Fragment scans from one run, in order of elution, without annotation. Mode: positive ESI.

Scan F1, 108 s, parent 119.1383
100.024 100

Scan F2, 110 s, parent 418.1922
341.960 3
359.044 3
360.048 3
372.061 4
373.961 2
387.049 2
387.685 5
388.046 100
389.035 23
390.030 7
398.931 2
399.968 2
401.166 32
402.163 5
414.399 3

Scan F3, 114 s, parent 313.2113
123.124 28
133.081 100
137.098 36
145.029 47
167.006 53
206.948 32
225.070 30
240.209 29
251.096 49
251.952 53
255.204 32
257.230 100
265.018 29
269.070 28
292.170 34
293.032 37
295.098 44
297.023 31

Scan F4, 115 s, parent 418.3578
254.051 6
297.977 15
311.020 12
344.019 15
355.918 7
357.144 7
358.988 21
360.005 7
372.004 11
373.364 6
374.141 10
381.016 9
387.999 63
389.065 14
390.068 33
400.099 16
401.195 100
402.182 15

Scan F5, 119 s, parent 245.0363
102.955 5
120.109 100
130.084 4
149.023 7
152.116 7
161.178 6
167.112 17
182.990 15
185.064 56
186.085 10
199.178 4
212.897 5
215.037 11
217.076 68
225.015 14
226.243 6
226.915 15
228.054 6

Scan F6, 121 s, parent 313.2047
109.076 53
123.090 44
133.076 49
145.063 91
149.129 23
167.041 27
237.118 64
237.270 23
238.241 28
254.200 34
257.148 100
266.026 28
276.917 60
284.959 22
293.223 25
295.046 43
295.253 25
295.921 31

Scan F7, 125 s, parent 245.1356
102.099 9
107.128 9
120.057 88
142.053 8
152.992 7
155.114 8
167.076 36
183.007 19
185.061 100
186.142 29
187.022 9
200.037 13
213.098 13
214.084 14
217.172 32
225.074 23
225.987 14
227.772 8

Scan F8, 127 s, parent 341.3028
109.089 35
163.043 29
221.116 50
265.061 42
277.022 51
282.276 25
282.960 40
295.021 38
298.149 26
299.051 25
299.930 29
310.991 37
312.116 30
322.200 100
323.258 27
324.975 44
327.101 68
327.946 28

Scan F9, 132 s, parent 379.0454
171.089 58
195.062 92
198.961 50
211.835 44
231.022 45
251.094 98
289.241 59
301.116 52
306.959 48
313.261 44
334.200 48
336.711 45
349.303 91
353.178 47
357.791 100
358.030 60
360.300 55
365.022 43

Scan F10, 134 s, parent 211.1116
107.147 22
119.052 5
124.115 15
127.032 22
138.035 51
141.083 6
148.990 27
150.891 35
151.043 7
162.804 9
165.114 14
182.991 21
191.069 100
191.947 35
192.173 17
192.926 6
193.137 25
194.052 10

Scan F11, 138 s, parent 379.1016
157.101 97
159.202 71
171.130 79
175.146 71
192.209 95
195.072 95
258.027 70
293.196 74
306.869 66
314.968 81
320.031 76
325.104 67
330.261 50
332.972 79
358.431 100
360.845 55
361.283 94
362.024 47

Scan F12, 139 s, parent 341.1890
109.140 38
137.985 30
187.084 36
251.209 39
257.098 61
265.232 36
278.897 36
282.070 30
285.068 55
299.007 46
300.024 45
312.266 35
318.865 41
320.064 53
322.210 97
323.036 100
324.929 49
328.930 51

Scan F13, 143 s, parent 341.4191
109.055 54
111.070 74
137.099 38
158.022 52
248.267 67
259.053 63
279.202 40
281.032 41
285.063 39
304.098 37
313.117 37
318.991 88
320.949 69
322.216 100
323.082 45
326.211 45
326.950 39
327.919 87

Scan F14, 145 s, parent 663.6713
495.239 26
496.218 12
497.226 4
551.314 76
552.318 37
553.141 5
553.365 7
560.991 3
607.272 100
607.535 9
608.295 30
609.328 6
617.277 4
618.762 4
626.919 3
628.736 4
644.767 7
646.184 6

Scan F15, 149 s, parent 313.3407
109.109 75
123.152 49
125.099 39
133.053 34
145.023 18
162.928 26
164.937 26
172.165 48
207.000 27
237.134 27
253.146 27
257.174 34
284.142 20
284.991 19
291.006 23
294.062 100
295.078 52
296.178 22

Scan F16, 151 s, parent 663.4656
479.209 4
482.984 4
495.215 28
496.235 17
533.962 4
551.332 88
552.289 33
553.226 4
599.586 4
607.311 100
608.297 25
608.447 4
612.553 4
616.851 4
625.829 4
626.678 5
628.558 4
643.856 6

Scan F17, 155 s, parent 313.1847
109.148 100
123.142 93
133.092 61
136.072 47
172.206 48
207.065 39
223.085 46
252.004 49
261.022 39
265.141 53
266.008 92
269.141 74
275.849 54
293.130 64
294.120 53
295.110 76
297.036 42
311.236 41

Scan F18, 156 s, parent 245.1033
120.090 100
157.084 8
169.084 9
172.052 12
182.961 19
186.192 75
187.073 10
189.084 12
196.116 11
196.928 17
210.073 15
215.090 15
217.139 96
226.116 9
227.053 9
228.941 17
230.772 10
243.017 22

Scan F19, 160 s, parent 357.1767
133.050 98
145.027 100
145.169 28
187.055 33
195.160 35
215.069 42
251.041 70
265.214 41
283.795 29
295.041 32
296.017 28
297.876 72
299.104 34
313.138 51
338.218 40
339.132 64
340.219 37
341.029 41

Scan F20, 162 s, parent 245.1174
119.115 7
120.073 100
160.053 11
160.958 5
173.095 10
175.090 12
183.088 8
185.133 35
186.196 37
200.050 10
215.060 17
215.937 6
217.066 68
223.174 11
227.018 14
228.877 5
229.088 8
242.924 6

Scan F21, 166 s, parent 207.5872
143.021 5
147.079 4
178.865 14
179.180 31
186.956 45
187.989 11
189.005 100
190.957 8
203.960 20

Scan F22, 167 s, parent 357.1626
133.035 100
144.979 45
176.936 12
188.890 23
207.018 31
245.163 11
251.122 30
253.995 10
283.109 16
297.934 47
313.100 25
319.185 11
330.335 15
338.016 27
338.303 13
338.877 16
339.281 31
341.208 12

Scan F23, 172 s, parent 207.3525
135.053 29
186.899 58
190.022 38
203.022 100

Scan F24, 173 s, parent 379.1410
194.004 43
212.990 35
277.032 35
286.055 100
287.062 61
293.044 34
322.162 45
335.060 27
341.034 48
348.234 28
353.898 33
355.943 26
359.679 31
361.302 29
361.966 48
364.014 44
364.863 26
368.442 29

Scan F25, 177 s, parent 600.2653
295.979 6
346.032 5
358.034 6
359.038 22
360.064 8
372.063 6
374.080 21
375.042 15
390.077 68
391.078 19
403.018 15
418.024 100
419.042 25
420.064 19
436.936 5
482.465 8
540.065 30
540.965 5

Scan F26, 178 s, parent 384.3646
183.145 2
292.098 2
293.087 100
294.057 25
304.210 5
304.959 6
305.314 3
305.673 5
306.800 4
307.151 4
307.811 2
308.209 2
309.058 3
337.682 3
338.211 30
338.914 7
339.152 4

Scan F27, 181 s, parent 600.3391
295.963 6
359.076 27
359.990 10
362.066 7
372.058 9
374.109 25
375.057 14
376.073 6
390.077 65
391.026 16
392.103 7
403.059 23
405.089 8
418.053 100
419.054 30
420.050 24
540.069 31
581.935 5

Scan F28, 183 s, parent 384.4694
285.045 5
292.041 3
293.075 98
294.081 100
302.843 3
304.773 6
306.347 9
306.710 6
307.333 7
307.771 9
310.845 3
311.282 3
314.380 5
338.351 32
338.799 11
339.014 3
339.323 9
369.953 3

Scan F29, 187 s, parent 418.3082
228.034 6
245.097 12
331.076 4
344.046 3
346.172 4
347.988 3
356.938 2
358.093 3
359.028 6
360.078 4
362.058 11
374.021 3
375.088 5
390.117 9
391.051 3
400.016 7
401.195 100
402.164 18

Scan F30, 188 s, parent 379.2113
159.052 28
193.799 29
218.990 30
268.159 36
286.053 21
287.045 34
293.067 34
294.091 79
295.050 100
312.191 23
312.895 36
329.022 32
335.095 22
339.741 35
360.254 28
361.231 44
362.042 34
368.085 22

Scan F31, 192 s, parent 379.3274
194.038 27
218.092 30
285.141 30
289.053 32
292.931 29
293.182 22
294.045 100
295.055 64
309.264 24
315.029 27
316.166 26
333.912 24
337.811 24
339.280 46
359.958 36
360.951 55
361.160 29
362.143 31

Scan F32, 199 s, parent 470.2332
303.978 100
305.030 65
306.075 25
322.251 30
323.068 36
323.399 36
324.694 23
325.228 35
325.702 27
329.080 29
329.368 30
329.694 54
330.051 26
389.079 44
407.115 41
423.072 23
425.050 26
432.010 23

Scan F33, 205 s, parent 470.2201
286.900 38
304.026 100
304.761 49
304.998 56
305.361 36
306.044 75
308.019 38
321.955 45
323.175 45
323.939 45
329.890 73
407.092 76
408.078 59
423.053 74
424.028 66
425.061 78
452.041 49
468.210 37

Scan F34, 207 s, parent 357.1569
101.050 7
133.039 100
145.050 43
151.056 6
163.058 10
171.085 7
177.088 9
189.123 21
195.084 15
207.049 22
215.026 5
239.132 6
251.040 35
269.108 25
295.105 10
313.089 20
336.911 5
339.165 14

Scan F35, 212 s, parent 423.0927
239.023 6
250.006 12
269.021 6
297.954 16
331.057 9
338.040 19
360.071 37
361.077 19
363.058 15
375.055 9
376.108 25
377.090 15
394.088 14
403.014 8
404.121 100
405.092 28
406.073 16
418.752 6

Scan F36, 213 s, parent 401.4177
133.067 100
145.056 45
171.130 8
177.085 39
189.049 40
195.087 24
207.077 29
214.975 23
220.998 10
239.083 13
251.051 47
295.094 36
307.089 8
308.031 10
313.126 62
339.113 14
357.127 30
383.198 15

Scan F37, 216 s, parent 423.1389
239.087 10
249.962 16
298.022 10
330.999 6
332.058 12
338.021 23
350.087 9
357.997 11
360.083 27
361.078 18
363.138 9
376.094 30
377.069 9
379.216 9
403.069 8
404.063 100
405.103 25
406.115 14

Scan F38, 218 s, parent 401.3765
133.075 100
145.056 53
151.144 6
163.043 11
177.081 32
189.062 24
195.054 36
207.032 25
215.094 19
221.067 6
239.086 20
251.076 44
283.154 6
295.112 27
313.125 71
339.156 11
357.124 54
383.226 11

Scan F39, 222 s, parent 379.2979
193.912 64
251.148 51
252.897 34
294.959 34
305.084 67
330.022 36
330.678 34
332.304 54
335.001 81
342.068 35
343.241 35
359.140 37
359.821 41
360.083 100
360.951 83
363.226 44
363.872 73
370.085 41

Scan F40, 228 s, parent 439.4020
233.210 18
255.929 16
263.030 42
289.349 18
306.939 31
308.095 18
333.097 33
351.039 65
352.081 20
368.712 19
379.100 24
380.093 17
387.334 18
395.107 100
396.020 40
404.209 16
420.112 25
425.303 15

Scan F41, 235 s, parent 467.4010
240.158 19
317.209 15
332.990 12
335.209 16
340.928 19
361.038 14
379.316 10
392.244 9
401.991 10
405.149 46
406.209 15
423.246 100
424.209 49
447.092 13
448.137 34
448.773 12
451.022 10
451.339 10

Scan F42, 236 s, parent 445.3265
133.061 74
145.055 52
177.074 70
189.054 33
195.103 30
207.105 17
215.063 40
221.037 15
239.075 33
251.110 56
295.104 39
332.116 29
339.141 35
357.153 100
358.151 21
383.134 12
401.133 49
427.156 30

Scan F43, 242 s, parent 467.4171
317.137 12
317.959 9
350.182 13
361.150 11
361.336 10
401.336 10
405.172 23
421.461 12
422.090 100
423.100 83
439.022 10
439.805 13
442.175 49
443.089 28
444.171 18
449.240 10
450.131 11
460.709 17

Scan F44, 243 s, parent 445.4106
133.078 100
134.021 19
145.105 47
177.013 100
189.040 52
195.044 41
207.118 28
215.045 48
221.060 19
239.095 42
251.046 68
283.075 14
295.117 56
313.156 20
339.128 48
357.117 88
401.175 78
427.143 50

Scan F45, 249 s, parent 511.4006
216.978 5
228.991 7
252.021 6
259.053 9
272.992 6
305.147 9
317.098 14
405.135 19
406.217 10
423.189 10
449.249 7
464.803 8
467.192 100
468.204 30
479.491 13
481.289 5
492.296 81
493.248 13

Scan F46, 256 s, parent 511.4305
213.128 25
258.991 11
317.012 10
318.990 19
336.270 5
345.147 7
361.087 52
380.115 4
423.211 24
452.136 32
455.022 21
467.122 100
467.256 11
468.081 15
468.342 11
471.911 6
493.079 11
493.363 23

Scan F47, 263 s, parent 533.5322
177.057 52
189.058 40
215.113 22
221.084 16
232.922 17
239.034 35
251.033 40
259.193 13
282.933 13
283.148 18
295.085 52
313.126 34
339.149 43
340.304 17
416.150 14
445.203 100
489.200 85
515.134 44

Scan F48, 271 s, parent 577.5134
177.052 59
189.040 43
215.056 34
221.090 20
239.019 17
239.177 13
240.028 17
251.045 14
283.111 52
295.083 46
339.120 47
383.146 26
401.231 34
445.197 29
489.181 100
533.124 38
533.299 36
534.084 24

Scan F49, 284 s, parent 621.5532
177.000 34
188.941 29
215.103 54
232.906 73
239.091 50
251.163 23
295.178 22
327.080 73
338.089 26
339.117 73
383.165 42
471.149 30
515.149 50
533.255 100
534.210 32
559.200 23
577.281 63
603.106 36

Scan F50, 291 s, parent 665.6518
215.101 33
221.004 25
239.066 35
265.104 29
283.141 37
295.110 30
327.126 24
339.147 28
357.127 34
383.078 28
427.207 43
429.292 25
471.189 41
489.221 27
533.207 42
577.238 100
604.342 24
621.155 45

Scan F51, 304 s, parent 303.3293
163.101 12
173.053 24
191.069 93
205.029 19
207.073 16
219.187 14
225.045 25
233.079 27
235.016 100
253.008 19
257.078 19
259.092 13
271.081 76
272.104 12
275.145 24
276.139 12
285.131 49
286.070 32

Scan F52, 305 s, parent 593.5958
191.022 6
225.065 5
235.038 10
239.055 3
241.137 3
259.069 7
270.998 6
272.194 5
275.158 5
276.240 3
285.020 4
302.116 3
303.090 100
304.167 19
553.178 3
576.773 5
577.249 31
578.242 7

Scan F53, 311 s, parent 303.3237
163.123 14
165.044 11
173.084 38
175.093 27
191.077 99
199.069 16
205.036 20
207.039 13
219.040 15
225.044 27
235.067 100
253.043 17
257.131 12
259.072 11
271.101 78
275.115 46
285.123 52
286.072 18

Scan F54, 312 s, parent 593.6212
303.115 16
304.262 3
489.265 3
533.202 3
576.186 2
577.263 100
578.206 20

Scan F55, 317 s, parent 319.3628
153.032 4
154.965 13
161.135 10
179.058 16
189.028 9
195.047 4
205.070 6
207.059 16
223.058 13
246.074 4
255.049 4
257.107 12
269.071 15
270.102 4
283.098 5
287.041 4
301.081 100
302.091 21

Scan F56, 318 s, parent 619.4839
189.073 2
207.085 2
223.094 4
246.068 4
283.056 2
301.109 100
302.086 14
319.099 58
320.096 13

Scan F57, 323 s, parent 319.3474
153.023 4
155.041 15
161.109 10
179.088 16
189.056 11
205.035 5
207.069 16
223.062 14
246.116 4
255.085 4
257.084 12
258.129 3
269.100 12
273.116 3
283.139 4
287.085 3
301.110 100
302.093 15

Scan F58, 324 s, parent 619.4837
205.030 3
225.147 3
246.044 3
255.082 5
285.153 5
287.192 5
301.117 100
302.047 17
303.087 15
319.115 63
320.092 7
335.095 4
358.178 3
481.120 8
481.303 3
482.135 5
593.054 4
603.113 6

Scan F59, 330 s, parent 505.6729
285.101 2
290.063 3
301.153 3
303.160 3
319.102 8
324.073 3
337.048 15
338.080 5
345.129 5
346.085 100
347.067 21
348.090 5
374.999 2
399.476 2
400.375 2
437.059 9
489.216 13

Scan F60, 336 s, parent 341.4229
161.116 7
176.991 12
184.991 6
190.928 17
203.147 7
220.959 9
263.084 8
265.034 11
280.991 25
294.834 20
297.036 100
297.227 15
298.137 52
319.073 25
320.752 7
322.272 15
323.099 85
333.115 13

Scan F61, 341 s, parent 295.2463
105.078 8
111.091 8
129.042 100
130.039 6
147.098 26
148.119 4
165.077 16
193.039 4
277.187 4

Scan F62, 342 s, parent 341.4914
114.022 10
155.084 13
190.021 6
215.178 7
231.053 10
232.085 9
265.053 11
279.022 11
297.097 100
298.143 32
299.113 9
308.022 9
321.712 10
322.275 6
323.065 29
324.075 39
325.209 10
333.240 7

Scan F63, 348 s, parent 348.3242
164.003 4
182.021 14
260.100 3
302.108 5
312.082 5
329.212 2
330.155 100
331.102 21

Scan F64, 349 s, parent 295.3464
105.048 8
110.998 6
118.084 2
119.147 3
129.062 100
130.034 7
147.075 25
165.057 8
210.879 7
233.100 8
237.092 2
240.866 3

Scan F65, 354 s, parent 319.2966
133.098 5
153.038 8
154.999 10
161.050 6
179.067 9
181.034 4
189.063 6
195.032 5
207.096 11
213.042 4
223.068 10
255.051 4
257.138 9
269.096 11
283.070 6
299.050 4
301.094 100
302.075 15

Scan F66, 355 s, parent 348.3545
133.062 3
164.056 2
182.012 20
183.033 3
249.040 2
260.086 2
274.120 5
276.161 2
284.147 3
302.217 5
311.136 4
312.125 6
317.159 2
329.134 10
330.110 100
331.077 14
335.086 16

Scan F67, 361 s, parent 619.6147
591.244 100
592.223 41
593.197 10

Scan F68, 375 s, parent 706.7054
341.121 52
366.411 5
373.092 8
385.172 10
387.177 47
389.187 14
398.308 26
399.377 6
560.353 100
561.335 31
664.103 14
665.067 9
673.114 6
677.096 6
687.062 11
688.160 10
689.159 12
690.170 6

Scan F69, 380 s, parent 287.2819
105.074 4
133.131 8
189.050 4
192.977 3
205.009 5
217.072 5
223.070 4
231.062 18
232.036 6
233.055 100
234.074 14
241.074 9
245.058 16
246.060 3
251.017 4
259.079 23
269.044 26
270.125 4

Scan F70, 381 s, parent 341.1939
173.034 6
234.991 7
258.963 10
263.048 14
265.048 24
269.001 10
295.036 85
296.051 34
297.071 100
298.055 14
308.053 8
321.077 22
321.959 7
322.348 11
323.099 66
324.142 7
324.960 12
339.081 32

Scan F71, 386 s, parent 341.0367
153.866 12
215.991 33
216.919 20
263.029 18
265.009 13
279.225 13
281.143 12
295.097 41
296.099 16
297.108 100
298.107 24
312.028 15
321.136 14
322.147 14
323.092 83
327.086 18
328.027 15
330.041 20

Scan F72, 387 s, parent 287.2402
105.078 9
133.100 17
141.012 8
147.092 9
181.008 7
199.038 10
207.043 8
217.072 17
223.014 10
231.036 25
232.089 12
233.047 100
234.054 9
241.007 12
245.024 31
251.031 13
259.087 26
269.056 48

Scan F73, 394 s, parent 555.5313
259.050 15
332.989 7
357.743 6
363.114 7
422.127 100
423.191 39
424.185 10
434.898 11
449.212 7
483.133 6
495.061 7
511.187 10
512.147 9
519.132 6
525.138 14
536.124 7
537.193 12
539.144 10

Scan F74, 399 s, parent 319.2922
152.993 12
155.017 9
170.961 4
179.057 4
180.997 7
195.043 7
207.004 6
219.023 11
223.081 4
245.063 5
255.078 6
259.079 8
273.153 8
283.062 5
284.090 4
291.095 6
301.102 100
302.127 11

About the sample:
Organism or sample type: Fungi
Acquired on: amaZon X
Preparation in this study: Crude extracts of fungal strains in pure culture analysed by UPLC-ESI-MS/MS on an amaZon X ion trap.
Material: crude extract of pure fungal culture
Method: UPLC-ESI-MS/MS, amaZon X
Setting: root endosphere isolate
Data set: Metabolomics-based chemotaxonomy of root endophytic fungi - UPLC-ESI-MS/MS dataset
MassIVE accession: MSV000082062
